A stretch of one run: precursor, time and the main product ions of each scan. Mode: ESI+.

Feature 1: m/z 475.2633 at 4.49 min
107.0515,0.61 / 109.0636,0.63 / 121.0672,0.86 / 160.1357,0.55 / 167.1126,0.76 / 180.1149,0.65 / 189.1139,1.00 / 195.1480,0.57 / 213.1029,0.55 / 223.1257,0.67 / 227.1243,0.76 / 249.1445,0.78 / 251.1556,0.59 / 283.1110,0.55 / 285.1452,0.61 / 301.1647,0.67 / 307.1932,0.71 / 340.1727,0.59 / 341.2056,0.63 / 370.6667,0.59 / 398.0629,0.67 / 398.2377,0.57 / 417.2304,0.61 / 419.2489,0.63 / 437.1909,0.59 / 439.2253,0.71 / 457.2891,0.82 / 473.2441,0.98

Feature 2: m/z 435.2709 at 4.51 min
99.0773,0.04 / 112.0833,0.05 / 141.0894,0.05 / 149.0569,0.05 / 175.1228,0.04 / 191.1516,0.04 / 198.0914,0.05 / 201.1667,0.05 / 213.1147,0.04 / 213.1467,0.05 / 227.1298,0.05 / 233.0778,0.06 / 272.1154,0.05 / 273.1874,0.04 / 291.1559,0.04 / 319.2350,0.04 / 327.1794,0.05 / 336.1264,0.06 / 353.1500,0.04 / 359.1783,0.05 / 373.1787,0.04 / 391.2112,0.05 / 415.2274,0.05 / 416.2412,0.05 / 419.2466,0.05 / 419.2941,0.06 / 433.2533,0.12 / 435.2715,1.00

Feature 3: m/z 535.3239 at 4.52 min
81.0690,0.14 / 99.0476,0.15 / 111.0799,0.23 / 125.0925,0.16 / 167.1024,0.14 / 171.1060,0.23 / 181.0892,0.15 / 199.1494,0.14 / 213.1234,0.17 / 227.1231,0.14 / 231.1390,0.15 / 246.1252,0.16 / 265.0990,0.15 / 265.1521,0.21 / 277.1449,0.15 / 284.1542,0.15 / 291.2068,0.14 / 327.1758,0.18 / 335.1787,0.16 / 353.1912,0.16 / 385.6965,0.18 / 406.0414,0.18 / 415.2257,0.15 / 419.2408,0.20 / 499.2553,0.16 / 519.2875,0.15 / 533.3055,0.59 / 535.3192,1.00

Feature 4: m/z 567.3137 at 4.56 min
93.0639,0.23 / 169.0980,0.21 / 175.1187,0.21 / 175.1500,0.21 / 190.0542,0.21 / 217.1305,0.23 / 234.1244,0.21 / 251.1222,0.26 / 251.1711,0.32 / 265.1039,0.21 / 266.0941,0.29 / 353.1470,0.23 / 359.1588,0.22 / 370.1987,0.24 / 395.2108,0.25 / 396.2368,0.23 / 419.1995,0.24 / 421.2530,0.21 / 422.1383,0.27 / 439.2415,0.21 / 553.2988,0.38 / 553.3597,0.21 / 564.2775,0.25 / 564.3731,0.29 / 565.2610,0.34 / 565.3087,0.36 / 565.3767,1.00 / 567.3111,0.46

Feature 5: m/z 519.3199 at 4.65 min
91.0560,0.41 / 98.1084,0.23 / 143.0726,0.26 / 151.1136,0.27 / 163.1148,0.25 / 166.0949,0.27 / 192.1165,0.23 / 207.1737,0.27 / 213.1599,0.28 / 223.1051,0.25 / 228.1374,0.36 / 237.1483,0.27 / 245.1360,0.59 / 305.1331,0.26 / 345.1830,0.25 / 346.2013,0.51 / 351.1470,0.24 / 356.2594,0.27 / 359.2058,0.24 / 378.2665,0.27 / 384.2470,0.25 / 387.2331,0.49 / 388.1606,0.28 / 405.2554,0.26 / 501.3037,0.49 / 517.2824,0.40 / 517.3154,0.49 / 519.3252,1.00

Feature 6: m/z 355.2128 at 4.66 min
81.0691,0.27 / 107.0874,0.52 / 121.0914,0.23 / 125.1015,0.20 / 150.1019,0.33 / 167.1069,1.00 / 189.1114,0.25 / 196.1733,0.24 / 197.0781,0.27 / 199.1046,0.30 / 202.1651,0.23 / 203.1432,0.31 / 209.0986,0.21 / 234.2255,0.19 / 239.1243,0.27 / 245.0642,0.19 / 250.1123,0.33 / 261.1444,0.21 / 267.0897,0.29 / 295.2385,0.25 / 319.1817,0.27 / 321.2022,0.24 / 326.1249,0.35 / 337.2154,0.19 / 338.1376,0.19 / 353.1529,0.59 / 353.2192,0.21 / 355.2100,0.43

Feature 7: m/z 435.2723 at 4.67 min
85.0673,0.06 / 105.0704,0.06 / 113.0616,0.05 / 114.1037,0.06 / 153.1252,0.06 / 191.1488,0.06 / 218.0885,0.07 / 223.1109,0.06 / 227.1287,0.10 / 231.1148,0.06 / 237.0807,0.06 / 237.1083,0.06 / 242.1021,0.05 / 251.2157,0.05 / 260.1347,0.05 / 273.1676,0.05 / 313.1829,0.07 / 324.2215,0.06 / 333.2408,0.06 / 335.1923,0.06 / 337.2006,0.06 / 351.1841,0.05 / 364.1852,0.06 / 372.1714,0.06 / 381.1807,0.06 / 432.7346,0.05 / 433.2499,0.34 / 435.2701,1.00

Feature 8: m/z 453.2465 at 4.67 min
101.0574,0.15 / 111.0778,0.14 / 119.0880,0.24 / 157.0835,0.18 / 158.0985,0.18 / 192.1717,0.17 / 198.0857,0.17 / 211.1452,0.19 / 227.1276,0.21 / 234.0974,0.21 / 243.1599,0.15 / 245.1366,0.27 / 251.1242,0.16 / 271.0586,0.16 / 272.0825,0.18 / 283.0742,0.20 / 293.1676,0.18 / 320.0467,0.14 / 323.1460,0.14 / 325.1832,0.26 / 350.1362,0.20 / 376.1763,0.20 / 391.2623,0.15 / 413.1631,0.17 / 436.2863,0.18 / 451.2639,0.44 / 451.3098,0.18 / 453.2428,1.00

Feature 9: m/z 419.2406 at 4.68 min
91.0540,0.12 / 93.0699,0.12 / 100.0390,0.11 / 125.0960,0.15 / 135.0802,0.16 / 167.0689,0.13 / 167.1333,0.16 / 171.1008,0.12 / 207.1409,0.15 / 209.0899,0.20 / 213.1030,0.15 / 227.1107,0.13 / 229.1441,0.13 / 271.1438,0.13 / 280.1534,0.14 / 291.1660,0.13 / 294.2221,0.14 / 303.1429,0.17 / 303.1776,0.12 / 331.1501,0.13 / 363.1547,0.13 / 396.1265,0.14 / 399.2308,0.29 / 401.2441,0.14 / 403.2550,0.19 / 404.2535,0.12 / 417.2405,0.12 / 419.2401,1.00

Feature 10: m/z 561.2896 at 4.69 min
93.0697,0.33 / 99.0474,0.37 / 125.1035,0.35 / 167.1434,0.38 / 177.0595,0.34 / 189.1083,0.34 / 199.0972,0.38 / 213.1129,0.97 / 219.1365,0.40 / 227.1255,1.00 / 245.1411,0.47 / 291.1589,0.74 / 300.1507,0.37 / 341.1612,0.44 / 355.1708,0.52 / 367.2505,0.34 / 373.1914,0.39 / 384.2208,0.34 / 387.2046,0.67 / 401.2202,0.82 / 445.2652,0.35 / 447.2744,0.37 / 543.2823,0.39 / 544.2734,0.42 / 544.7551,0.40 / 545.2852,0.43 / 559.3104,1.00 / 559.3217,0.41

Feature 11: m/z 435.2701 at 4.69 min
139.0752,0.09 / 149.0932,0.12 / 152.1163,0.09 / 153.0905,0.09 / 173.0992,0.11 / 193.1140,0.09 / 195.1061,0.10 / 209.1213,0.08 / 211.1329,0.11 / 224.1559,0.08 / 227.1255,0.16 / 233.1170,0.13 / 235.1739,0.08 / 289.1642,0.09 / 294.2286,0.09 / 320.1282,0.09 / 321.1635,0.17 / 323.1498,0.09 / 346.1636,0.10 / 360.1182,0.11 / 362.1884,0.09 / 369.0770,0.09 / 387.2111,0.11 / 417.2534,0.15 / 427.1513,0.09 / 433.2155,0.23 / 433.2582,0.46 / 435.2706,1.00

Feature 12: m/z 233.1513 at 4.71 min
109.0240,0.13 / 122.1035,0.11 / 125.0233,0.11 / 172.9655,0.03 / 197.1475,0.18 / 200.1705,0.15 / 205.1972,0.13 / 206.1626,0.15 / 215.0957,0.11 / 216.0577,0.08 / 216.1368,0.11 / 219.1157,0.13 / 233.1523,1.00

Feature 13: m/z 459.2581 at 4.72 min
83.0532,0.20 / 107.0843,0.24 / 109.0988,0.44 / 143.1069,0.22 / 151.1079,0.25 / 153.0929,0.20 / 153.1200,0.22 / 168.1360,0.22 / 169.0721,0.22 / 172.1153,0.21 / 178.0891,0.22 / 193.0087,0.20 / 196.1115,0.23 / 209.1442,0.22 / 227.1249,0.58 / 227.1503,0.22 / 236.1092,0.22 / 241.1853,0.25 / 245.1378,0.21 / 251.0827,0.25 / 253.1407,1.00 / 254.1530,0.29 / 271.1506,0.40 / 293.1738,0.24 / 297.2868,0.20 / 327.2220,0.26 / 441.2452,0.52 / 442.2428,0.31

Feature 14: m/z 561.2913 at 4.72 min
93.0774,0.34 / 97.1028,0.40 / 151.1084,0.36 / 185.0891,0.38 / 186.0848,0.43 / 199.1029,0.44 / 208.1431,0.46 / 217.1568,0.35 / 227.0513,0.40 / 227.1258,1.00 / 245.1431,0.64 / 246.1372,0.39 / 267.1606,0.51 / 268.1544,0.36 / 280.1328,0.41 / 338.2137,0.36 / 371.1516,0.48 / 373.1858,0.80 / 397.2234,0.82 / 410.2085,0.42 / 415.2289,0.45 / 417.2567,0.43 / 448.2734,0.42 / 523.3237,0.42 / 525.2766,0.36 / 527.3038,0.38 / 542.3961,0.39 / 543.2834,0.50

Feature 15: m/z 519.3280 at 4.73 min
125.0968,0.33 / 167.0712,0.27 / 177.0939,0.27 / 186.1077,0.24 / 193.1194,0.24 / 207.1388,0.24 / 220.1251,0.25 / 227.1520,0.31 / 233.1563,0.43 / 245.1416,0.24 / 257.1588,0.26 / 259.1298,0.27 / 275.0878,0.30 / 299.1486,0.26 / 318.1393,0.26 / 329.2280,0.24 / 397.2244,0.28 / 399.2194,0.25 / 421.2202,0.28 / 441.3015,0.27 / 447.3101,0.28 / 449.1593,0.27 / 463.3367,0.30 / 471.2924,0.28 / 498.5048,0.24 / 503.3101,0.40 / 517.3057,0.54 / 519.3212,1.00

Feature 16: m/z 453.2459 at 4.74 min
101.0612,0.11 / 125.1034,0.14 / 163.1127,0.14 / 164.1118,0.11 / 165.1282,0.10 / 168.1540,0.11 / 169.0797,0.10 / 173.1016,0.11 / 173.1252,0.13 / 175.0275,0.10 / 189.0944,0.14 / 201.1239,0.10 / 207.1415,0.11 / 243.1550,0.11 / 261.1513,0.14 / 277.2271,0.11 / 284.1333,0.15 / 303.2150,0.13 / 331.1059,0.10 / 374.2056,0.11 / 414.1909,0.13 / 431.2311,0.13 / 434.2553,0.13 / 435.2242,0.16 / 446.2165,0.13 / 451.2667,0.35 / 451.6781,0.12 / 453.2439,1.00

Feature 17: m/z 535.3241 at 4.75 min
101.0592,0.25 / 109.0967,0.21 / 127.1139,0.25 / 183.1015,0.20 / 184.0726,0.45 / 194.0863,0.18 / 207.1014,0.19 / 214.1416,0.20 / 220.1279,0.19 / 223.1312,0.21 / 236.1121,0.18 / 248.0968,0.18 / 249.1535,0.20 / 277.1707,0.18 / 296.1306,0.20 / 300.1917,0.18 / 309.1637,0.20 / 325.1680,0.18 / 356.2111,0.20 / 365.2378,0.18 / 419.2470,0.22 / 434.2221,0.21 / 486.2817,0.20 / 515.1733,0.18 / 518.3278,0.28 / 533.2803,0.41 / 533.3171,0.61 / 535.3223,1.00

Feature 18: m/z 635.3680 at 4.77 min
123.0780,0.38 / 127.0783,0.33 / 137.0987,0.27 / 167.0711,0.30 / 172.9549,0.27 / 237.1813,0.28 / 245.1348,0.35 / 251.1333,0.28 / 275.1619,0.28 / 285.1514,0.27 / 349.1635,0.28 / 377.0348,0.34 / 393.2302,0.34 / 419.2482,0.35 / 422.2588,0.29 / 430.2103,0.27 / 433.2558,0.37 / 433.3097,0.31 / 437.2113,0.45 / 468.1716,0.43 / 503.2810,0.29 / 581.2911,0.35 / 584.3467,0.31 / 597.2924,0.34 / 602.3746,0.32 / 617.3793,0.32 / 633.2867,0.66 / 633.3521,1.00

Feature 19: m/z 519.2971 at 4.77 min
111.0796,0.24 / 133.0530,0.18 / 159.0988,0.19 / 162.0716,0.19 / 181.0673,0.19 / 189.1273,0.26 / 201.0957,0.18 / 249.0545,0.18 / 249.0996,0.19 / 262.1165,0.19 / 307.1428,0.26 / 315.1519,0.18 / 332.0524,0.20 / 339.1885,0.20 / 347.1866,0.19 / 387.2498,0.24 / 399.2113,0.19 / 403.2208,0.28 / 423.7456,0.20 / 431.1916,0.19 / 461.2378,0.20 / 475.2824,0.21 / 501.3065,0.26 / 503.3267,0.18 / 517.2747,0.32 / 517.2989,0.20 / 517.3059,0.42 / 519.2921,1.00

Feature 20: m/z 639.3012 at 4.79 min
116.0326,0.12 / 143.1047,0.13 / 171.1033,0.12 / 173.0940,0.13 / 189.1139,0.17 / 225.0748,0.13 / 225.1082,0.15 / 245.1325,0.15 / 250.1656,0.14 / 267.1187,0.12 / 273.1246,0.18 / 287.1394,0.14 / 297.1498,0.13 / 314.1880,0.12 / 337.1748,0.14 / 345.2011,0.13 / 376.1543,0.12 / 378.6690,0.15 / 415.2258,0.15 / 433.1758,0.15 / 437.2184,0.17 / 473.7301,0.14 / 521.3263,0.13 / 636.3875,0.19 / 637.3207,0.18 / 637.3493,0.34 / 637.3956,0.27 / 639.2997,1.00

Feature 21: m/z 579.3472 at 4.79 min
95.0708,0.27 / 101.0634,0.23 / 125.1415,0.25 / 167.0997,0.26 / 180.1229,0.24 / 195.1869,0.29 / 209.0793,0.25 / 228.1301,0.23 / 231.1250,0.27 / 269.0653,0.28 / 275.1440,0.30 / 279.1042,0.28 / 281.1908,0.23 / 306.9967,0.27 / 308.0829,0.25 / 359.2384,0.25 / 395.2017,0.30 / 404.1892,0.29 / 417.2695,0.23 / 419.1650,0.23 / 437.2534,0.23 / 463.2667,0.49 / 489.2892,0.23 / 511.2087,0.25 / 561.3323,0.31 / 576.3331,0.33 / 577.3278,0.77 / 579.3437,1.00

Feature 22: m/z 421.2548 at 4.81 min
114.0675,0.10 / 126.0991,0.11 / 127.0738,0.12 / 147.1133,0.12 / 203.1005,0.13 / 209.1187,0.12 / 229.0486,0.12 / 236.1372,0.11 / 241.1425,0.14 / 247.1323,0.17 / 249.1148,0.17 / 268.1255,0.10 / 276.0982,0.11 / 287.1329,0.12 / 303.1533,0.11 / 305.1921,0.14 / 319.1841,0.12 / 332.9719,0.12 / 363.1560,0.12 / 388.1173,0.18 / 388.2350,0.12 / 401.2575,0.12 / 414.6703,0.13 / 419.1676,0.12 / 419.1989,0.12 / 419.2361,0.16 / 419.2682,0.19 / 421.2553,1.00

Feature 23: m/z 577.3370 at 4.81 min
128.0792,0.44 / 142.1178,0.44 / 179.1381,0.40 / 201.0876,0.40 / 209.0755,0.39 / 224.1234,0.55 / 227.1311,0.41 / 253.1005,0.41 / 266.1465,0.54 / 267.1384,0.54 / 273.1237,0.44 / 282.1302,0.55 / 293.1744,0.46 / 329.1455,0.40 / 331.1755,0.41 / 333.2050,0.52 / 334.1742,0.52 / 369.1808,0.51 / 380.2029,0.46 / 382.1456,0.44 / 393.2239,0.48 / 424.1525,0.41 / 463.2669,0.94 / 521.3448,0.45 / 541.3126,0.51 / 575.3187,0.85 / 575.3513,0.96 / 577.3359,1.00

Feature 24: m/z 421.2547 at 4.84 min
83.0478,0.11 / 133.0622,0.14 / 141.0914,0.12 / 152.1260,0.13 / 170.0315,0.14 / 181.0512,0.13 / 184.0676,0.12 / 209.1643,0.13 / 217.1979,0.11 / 222.1477,0.11 / 233.1530,0.11 / 236.1626,0.10 / 243.1345,0.10 / 254.1338,0.11 / 262.1552,0.10 / 266.1427,0.10 / 269.1074,0.13 / 269.1694,0.11 / 273.1341,0.10 / 295.1156,0.10 / 319.2769,0.12 / 321.1656,0.14 / 322.2015,0.11 / 334.0695,0.12 / 405.2565,0.11 / 419.2405,0.30 / 419.7254,0.12 / 421.2578,1.00

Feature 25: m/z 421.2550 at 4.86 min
130.0950,0.12 / 131.0872,0.12 / 153.0905,0.19 / 155.1127,0.17 / 164.9927,0.13 / 169.1265,0.13 / 182.0872,0.12 / 194.0782,0.12 / 201.1579,0.20 / 217.1217,0.11 / 227.1654,0.13 / 233.1534,0.12 / 249.1647,0.13 / 251.0796,0.13 / 259.1523,0.12 / 266.1884,0.13 / 280.1563,0.14 / 322.1266,0.13 / 341.1905,0.15 / 343.1835,0.13 / 367.1320,0.13 / 386.8818,0.14 / 387.2266,0.15 / 399.1519,0.12 / 413.1786,0.15 / 419.2388,0.38 / 419.2776,0.18 / 421.2567,1.00

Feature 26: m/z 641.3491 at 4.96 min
99.0751,0.16 / 108.0897,0.24 / 109.0635,0.16 / 110.1079,0.21 / 139.1091,0.16 / 157.0882,0.18 / 167.1176,0.18 / 179.1351,0.18 / 182.1194,0.21 / 227.1276,0.29 / 247.1318,0.17 / 247.1725,0.19 / 254.0959,0.19 / 323.2069,0.20 / 341.2273,0.16 / 372.1938,0.16 / 386.1848,0.16 / 387.1834,0.17 / 391.6754,0.16 / 410.2610,0.16 / 423.1967,0.21 / 449.2185,0.16 / 450.2152,0.19 / 453.2408,0.18 / 607.2333,0.16 / 638.2817,0.17 / 639.3470,0.30 / 641.3471,1.00

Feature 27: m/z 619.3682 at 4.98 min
123.0804,0.20 / 227.1223,0.28 / 235.0885,0.26 / 240.1752,0.23 / 249.1492,0.20 / 261.1826,0.22 / 295.1791,0.18 / 308.1736,0.18 / 315.0533,0.19 / 315.1700,0.18 / 324.1602,0.18 / 337.2003,0.21 / 367.1209,0.18 / 369.2225,0.27 / 413.2480,0.29 / 431.2634,0.19 / 441.2418,0.18 / 477.2518,0.25 / 487.2798,0.25 / 561.3385,0.24 / 584.3501,0.30 / 599.3188,0.31 / 599.3666,0.19 / 601.3571,0.28 / 603.2115,0.18 / 617.3387,0.37 / 617.3714,0.39 / 619.3742,1.00

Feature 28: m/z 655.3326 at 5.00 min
95.0864,0.10 / 181.0972,0.11 / 209.1141,0.13 / 212.0983,0.10 / 241.1045,0.19 / 267.1220,0.10 / 318.2144,0.10 / 341.1910,0.11 / 397.2192,0.16 / 399.2400,0.11 / 411.2276,0.19 / 422.2411,0.10 / 429.1296,0.10 / 437.2222,0.15 / 438.2336,0.10 / 467.2255,0.28 / 468.2281,0.15 / 499.2440,0.10 / 503.1808,0.10 / 520.2857,0.10 / 522.2636,0.10 / 534.3661,0.10 / 585.2457,0.10 / 635.3026,0.10 / 636.4174,0.10 / 641.3000,0.10 / 653.3553,0.29 / 655.3340,1.00

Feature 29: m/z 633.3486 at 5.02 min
139.0389,0.40 / 146.0838,0.40 / 155.1006,0.47 / 181.0892,0.41 / 203.0665,0.43 / 205.0836,0.47 / 214.1889,0.41 / 227.1266,1.00 / 229.1421,0.40 / 251.1653,0.46 / 269.1505,0.48 / 326.2364,0.42 / 335.1742,0.40 / 349.2018,0.59 / 356.2218,0.40 / 399.2404,0.52 / 406.2261,0.40 / 446.2444,0.49 / 455.1874,0.42 / 464.7234,0.48 / 534.3664,0.43 / 595.4119,0.41 / 615.3553,0.53 / 616.3382,0.46 / 630.3834,0.47 / 630.6084,0.61 / 631.3092,0.42 / 631.3701,0.54

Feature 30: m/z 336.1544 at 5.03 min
109.0637,0.51 / 125.0904,0.67 / 136.0510,1.00 / 136.0727,0.61 / 138.0521,0.65 / 162.0746,0.51 / 167.1050,0.65 / 169.1191,0.57 / 220.1847,0.63 / 229.0547,0.51 / 234.1401,0.82 / 245.0704,0.51 / 249.0627,0.59 / 249.1432,0.53 / 263.0843,0.53 / 264.0876,0.53 / 273.1479,0.55 / 275.1561,0.57 / 278.1804,0.55 / 282.1202,0.84 / 293.0790,0.53 / 304.1598,0.73 / 314.1414,0.94 / 321.1700,0.51 / 327.1471,0.55 / 329.1528,0.67 / 334.2196,0.53 / 336.1576,0.57

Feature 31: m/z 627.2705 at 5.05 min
125.0615,0.11 / 157.1661,0.12 / 163.0726,0.11 / 209.1535,0.12 / 213.1087,0.17 / 227.0613,0.18 / 227.1279,0.16 / 245.0694,0.13 / 252.1133,0.11 / 268.1976,0.13 / 275.0836,0.13 / 283.2388,0.11 / 367.2095,0.13 / 387.3453,0.16 / 412.1725,0.11 / 415.2428,0.18 / 439.1051,0.12 / 439.1629,0.16 / 451.3116,0.11 / 453.1791,0.16 / 457.1725,0.19 / 589.3441,0.11 / 589.3924,0.11 / 591.3549,0.12 / 593.3234,0.20 / 611.4052,0.12 / 625.2594,0.13 / 627.2720,1.00

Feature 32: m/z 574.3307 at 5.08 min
107.0474,0.47 / 121.1014,0.32 / 151.1137,0.34 / 161.1302,0.32 / 194.1173,0.37 / 195.0956,0.37 / 227.1265,1.00 / 229.1481,0.53 / 245.1409,0.43 / 253.1464,0.34 / 258.1791,0.34 / 291.1875,0.33 / 294.2153,0.33 / 299.1583,0.40 / 306.1392,0.34 / 327.1938,0.33 / 335.1765,0.54 / 351.2190,0.81 / 373.2267,0.39 / 387.2272,0.35 / 399.2421,0.86 / 413.2459,0.37 / 415.6766,0.39 / 425.7330,0.34 / 537.3436,0.66 / 555.3477,0.49 / 556.3528,0.48 / 571.3488,0.52

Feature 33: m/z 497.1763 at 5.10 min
105.0703,0.27 / 107.0824,0.33 / 109.0303,0.29 / 109.0657,0.36 / 129.0207,0.26 / 155.1326,0.27 / 187.1145,0.28 / 200.1369,0.24 / 201.1666,0.27 / 212.1011,0.27 / 213.1000,0.26 / 221.0926,0.26 / 224.1024,0.24 / 224.1411,0.24 / 246.2125,0.25 / 269.1568,0.27 / 277.0668,0.29 / 277.2243,0.36 / 283.1243,0.27 / 288.6837,0.32 / 290.2151,0.24 / 293.2083,0.27 / 295.1518,0.32 / 297.1686,0.24 / 494.2738,0.27 / 494.3181,0.34 / 495.2828,0.34 / 497.1746,1.00

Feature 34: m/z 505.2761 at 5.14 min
95.0864,0.17 / 99.0396,0.13 / 109.1032,0.16 / 111.0799,0.17 / 137.0571,0.17 / 137.0897,0.14 / 137.1270,0.14 / 217.1414,0.14 / 222.1482,0.17 / 223.0896,0.14 / 247.0916,0.17 / 247.1667,0.14 / 261.1194,0.16 / 267.1523,0.15 / 277.1748,0.15 / 317.1720,0.84 / 318.1754,0.25 / 319.1780,0.24 / 321.1771,0.14 / 370.2147,0.15 / 385.1374,0.14 / 393.1831,0.22 / 469.3299,0.16 / 503.1773,0.14 / 503.2620,0.17 / 503.2998,0.38 / 503.3679,0.14 / 505.2807,1.00

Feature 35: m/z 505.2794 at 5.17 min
101.0594,0.26 / 143.0828,0.22 / 155.0757,0.22 / 179.1061,0.23 / 181.1026,0.22 / 187.1501,0.26 / 209.0294,0.22 / 227.1657,0.25 / 231.0966,0.30 / 237.1451,0.22 / 249.1539,0.27 / 254.9700,0.25 / 265.1468,0.27 / 267.1579,0.22 / 290.2085,0.23 / 317.1706,1.00 / 327.2153,0.24 / 363.2119,0.47 / 437.2411,0.26 / 441.3692,0.26 / 457.2516,0.24 / 464.3369,0.23 / 473.1454,0.24 / 486.7968,0.22 / 503.2759,0.66 / 503.3071,0.49 / 503.7708,0.26 / 505.2799,0.82

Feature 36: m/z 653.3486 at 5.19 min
111.0798,0.24 / 124.0833,0.24 / 126.0990,0.24 / 138.1479,0.23 / 140.1117,0.22 / 141.0917,0.24 / 153.0845,0.24 / 209.1186,0.27 / 213.1117,0.22 / 227.1316,0.23 / 233.1219,0.23 / 237.1204,0.26 / 261.1281,0.25 / 264.1618,0.23 / 287.1732,0.22 / 305.0911,0.24 / 335.1826,0.28 / 336.1846,0.40 / 342.1938,0.30 / 349.2051,0.28 / 353.0637,0.22 / 365.1586,0.25 / 433.2193,0.23 / 437.1907,0.36 / 563.7477,0.23 / 651.2982,0.27 / 651.3519,0.44 / 653.3553,1.00

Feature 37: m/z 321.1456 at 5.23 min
95.0495,0.46 / 101.0594,0.38 / 115.0437,0.38 / 125.0600,0.44 / 125.0963,0.76 / 135.0802,0.50 / 143.1239,0.49 / 145.0986,0.62 / 171.1088,0.68 / 187.1120,0.46 / 189.0374,0.40 / 189.1106,0.41 / 190.1133,0.47 / 193.0893,0.44 / 209.0479,1.00 / 219.1840,0.47 / 227.0588,0.69 / 245.0690,0.44 / 245.0984,0.47 / 245.2107,0.44 / 260.0930,0.49 / 263.0817,0.74 / 270.1479,0.53 / 281.1476,0.47 / 287.1970,0.41 / 312.1366,0.54 / 319.1816,0.57 / 321.1447,0.84

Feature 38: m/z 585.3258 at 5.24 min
117.0711,0.36 / 123.0407,0.27 / 137.0920,0.26 / 171.0943,0.31 / 175.0991,0.32 / 180.0883,0.29 / 224.1056,0.32 / 227.1284,0.45 / 267.1596,0.33 / 283.1714,0.33 / 295.1931,0.34 / 295.2239,0.27 / 305.1782,0.32 / 345.2199,0.30 / 359.2161,0.29 / 361.1663,0.27 / 367.2090,0.31 / 383.2326,0.31 / 387.2469,0.27 / 415.2423,0.30 / 422.2393,0.28 / 425.7166,0.30 / 470.7703,0.33 / 544.8024,0.30 / 567.2935,0.42 / 569.3326,0.31 / 583.2405,0.30 / 583.3477,1.00

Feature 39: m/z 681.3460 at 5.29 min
121.1001,0.31 / 173.0994,0.30 / 184.0737,0.49 / 201.1639,0.32 / 215.1838,0.38 / 227.1301,0.31 / 229.1059,0.30 / 231.1360,0.31 / 241.2074,0.32 / 250.1563,0.33 / 271.1537,0.39 / 303.2053,0.31 / 364.2498,0.30 / 383.1974,0.33 / 395.2193,0.29 / 398.2220,0.45 / 415.2869,0.32 / 476.2695,0.31 / 535.2827,0.30 / 593.2900,0.31 / 635.3931,0.44 / 645.4401,0.31 / 661.3600,0.31 / 663.3959,0.40 / 678.3478,0.38 / 679.3816,0.52 / 679.4502,1.00 / 681.3485,1.00

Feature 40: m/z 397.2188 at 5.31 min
111.0778,0.24 / 139.1047,0.16 / 146.0453,0.14 / 182.0660,0.14 / 195.1565,0.18 / 197.1563,0.17 / 211.1655,0.16 / 227.0585,0.16 / 228.0702,0.14 / 229.0939,0.16 / 239.1612,0.16 / 243.2065,0.16 / 259.2105,0.15 / 263.1273,0.17 / 265.1047,0.17 / 289.0834,0.25 / 295.1316,0.14 / 332.2056,0.15 / 343.2173,0.15 / 367.2320,0.17 / 370.2454,0.16 / 376.1469,0.18 / 379.1617,0.21 / 379.2121,0.15 / 387.7056,0.15 / 395.1680,0.14 / 395.2364,0.17 / 397.2217,1.00

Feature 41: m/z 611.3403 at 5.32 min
97.1068,0.13 / 135.1124,0.12 / 163.1460,0.14 / 171.0980,0.12 / 189.1221,0.18 / 193.1251,0.13 / 194.0838,0.12 / 196.1312,0.14 / 233.1322,0.17 / 239.1239,0.18 / 249.1525,0.12 / 297.1223,0.12 / 325.2224,0.15 / 339.1229,0.12 / 363.1518,0.15 / 382.1102,0.14 / 407.2014,0.15 / 409.2172,0.43 / 523.3743,0.14 / 539.4068,0.12 / 553.3132,0.12 / 573.3461,0.12 / 579.3102,0.18 / 595.2993,0.13 / 608.3445,0.12 / 608.3710,0.15 / 609.3148,0.47 / 611.3395,1.00

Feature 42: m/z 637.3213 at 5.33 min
153.1201,0.18 / 157.1083,0.19 / 159.1141,0.16 / 171.0798,0.15 / 190.8459,0.15 / 236.2104,0.19 / 280.2464,0.20 / 284.1572,0.15 / 294.2116,0.16 / 298.1220,0.15 / 309.1673,0.18 / 326.1700,0.18 / 332.6845,0.17 / 357.2368,0.15 / 366.2475,0.18 / 386.1919,0.24 / 396.2886,0.16 / 438.2427,0.16 / 475.2464,0.15 / 493.1396,0.18 / 561.3007,0.16 / 577.3660,0.31 / 602.3656,0.16 / 610.8312,0.18 / 627.3062,0.23 / 635.3353,0.17 / 635.3810,0.28 / 637.3229,1.00

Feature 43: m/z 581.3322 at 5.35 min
95.0476,0.24 / 99.0813,0.29 / 121.1046,0.25 / 153.0883,0.24 / 161.0570,0.24 / 213.1119,0.26 / 227.1263,0.31 / 228.1304,0.24 / 261.0833,0.23 / 262.1140,0.24 / 273.1842,0.34 / 287.1060,0.28 / 292.1933,0.24 / 351.1732,0.25 / 355.1927,0.25 / 363.2041,0.34 / 375.2158,0.24 / 377.7322,0.23 / 407.2423,0.23 / 435.2615,0.23 / 441.1729,0.27 / 481.9234,0.24 / 527.2045,0.24 / 565.3595,0.42 / 579.3064,0.30 / 579.3128,0.45 / 579.3473,0.72 / 581.3345,1.00

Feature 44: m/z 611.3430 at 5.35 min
125.0940,0.39 / 157.0886,0.38 / 161.1278,0.38 / 191.1765,0.43 / 213.1146,0.49 / 251.2033,0.40 / 270.0695,0.44 / 279.1644,0.43 / 288.1463,0.48 / 297.1451,0.49 / 325.2157,0.45 / 331.1213,0.47 / 333.2410,0.38 / 338.2035,0.40 / 349.1422,0.39 / 369.1886,0.38 / 377.1790,0.38 / 387.2039,0.38 / 407.0414,0.42 / 408.1832,0.39 / 409.2168,0.45 / 423.2222,0.58 / 451.1801,0.38 / 543.3254,0.42 / 564.3205,0.39 / 608.3837,0.60 / 609.3309,1.00 / 609.3795,0.49

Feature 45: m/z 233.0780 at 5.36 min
145.0267,0.14 / 189.0594,0.21 / 204.1236,0.22 / 209.0900,0.17 / 215.0671,0.17 / 217.1398,0.17 / 233.0768,1.00

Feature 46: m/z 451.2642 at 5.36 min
83.0516,0.28 / 101.0595,0.22 / 122.0312,0.22 / 167.1051,0.25 / 187.1536,0.31 / 192.1028,0.27 / 197.1200,0.27 / 198.0942,0.22 / 206.1516,0.26 / 219.1340,0.25 / 263.1602,0.93 / 293.2163,0.38 / 296.2069,0.23 / 320.1609,0.24 / 333.1974,0.23 / 337.0399,0.24 / 349.1496,0.23 / 349.2092,0.32 / 380.1901,0.26 / 387.1726,0.22 / 406.2221,0.26 / 427.2549,0.22 / 434.2566,0.29 / 435.2781,0.23 / 449.2026,0.58 / 449.2848,0.62 / 449.3419,0.22 / 451.2621,1.00

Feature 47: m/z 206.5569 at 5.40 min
81.0368,0.16 / 101.9965,0.30 / 104.9724,0.22 / 105.0317,1.00 / 105.1235,0.12 / 106.0274,0.23 / 160.9913,0.15 / 179.0026,0.19 / 194.9729,0.25 / 195.0510,0.24 / 197.0111,0.23

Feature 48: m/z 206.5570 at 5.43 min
105.0332,1.00 / 105.9479,0.05 / 106.0472,0.21 / 117.0022,0.06 / 160.9811,0.20 / 161.9883,0.12 / 179.0029,0.54 / 184.0016,0.23 / 190.0656,0.19 / 195.0480,0.68 / 195.1175,0.18 / 196.1342,0.19 / 197.0093,0.24 / 204.0553,0.18

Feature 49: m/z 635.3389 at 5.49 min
107.0886,0.09 / 163.0749,0.10 / 213.1669,0.10 / 241.1350,0.09 / 248.0910,0.10 / 249.1075,0.16 / 250.1498,0.09 / 283.2349,0.10 / 293.0753,0.08 / 299.2707,0.15 / 319.2227,0.15 / 335.1884,0.11 / 337.1060,0.13 / 337.1748,0.10 / 349.2125,0.09 / 357.1541,0.09 / 409.2194,0.13 / 410.2200,0.13 / 431.2484,0.09 / 447.2395,0.11 / 473.2641,0.10 / 474.2678,0.09 / 475.2375,0.11 / 478.2183,0.13 / 598.3584,0.10 / 617.3724,0.10 / 633.3749,0.13 / 635.3419,1.00

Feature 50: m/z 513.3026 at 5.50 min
123.0340,0.11 / 127.1208,0.11 / 139.0811,0.15 / 173.1255,0.12 / 179.1087,0.11 / 187.1772,0.13 / 211.0943,0.15 / 221.1564,0.11 / 245.0601,0.12 / 245.1481,0.13 / 253.1859,0.14 / 257.1815,0.12 / 291.1556,0.13 / 303.1427,0.14 / 307.1572,0.13 / 329.1778,0.11 / 362.2038,0.14 / 393.2697,0.13 / 395.2785,0.15 / 438.2950,0.11 / 439.6887,0.11 / 467.2640,0.48 / 468.2670,0.11 / 480.7431,0.13 / 499.3002,0.13 / 510.2701,0.13 / 511.3405,0.17 / 513.3060,1.00

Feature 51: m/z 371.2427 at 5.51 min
83.0860,0.15 / 93.0775,0.12 / 97.0833,0.11 / 97.1343,0.11 / 107.0927,0.10 / 125.0999,0.13 / 139.0294,0.10 / 155.1351,0.10 / 158.9559,0.09 / 171.1033,0.12 / 173.1364,0.11 / 189.1145,0.11 / 227.1250,0.09 / 227.1676,0.11 / 230.0683,0.17 / 249.1147,0.13 / 251.1619,0.10 / 258.1342,0.12 / 279.1142,0.12 / 295.2237,0.10 / 307.2201,0.13 / 337.1858,0.10 / 350.6703,0.12 / 353.1684,0.12 / 355.2186,0.11 / 369.1423,0.10 / 369.2227,0.11 / 371.2418,1.00

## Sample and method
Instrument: maXis
Study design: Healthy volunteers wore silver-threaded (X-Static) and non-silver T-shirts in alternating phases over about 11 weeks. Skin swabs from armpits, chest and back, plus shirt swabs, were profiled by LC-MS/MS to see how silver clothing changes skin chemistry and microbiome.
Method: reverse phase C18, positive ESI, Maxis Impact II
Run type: blank
Project: Lululemon clothes study
Tags: clothes, beauty
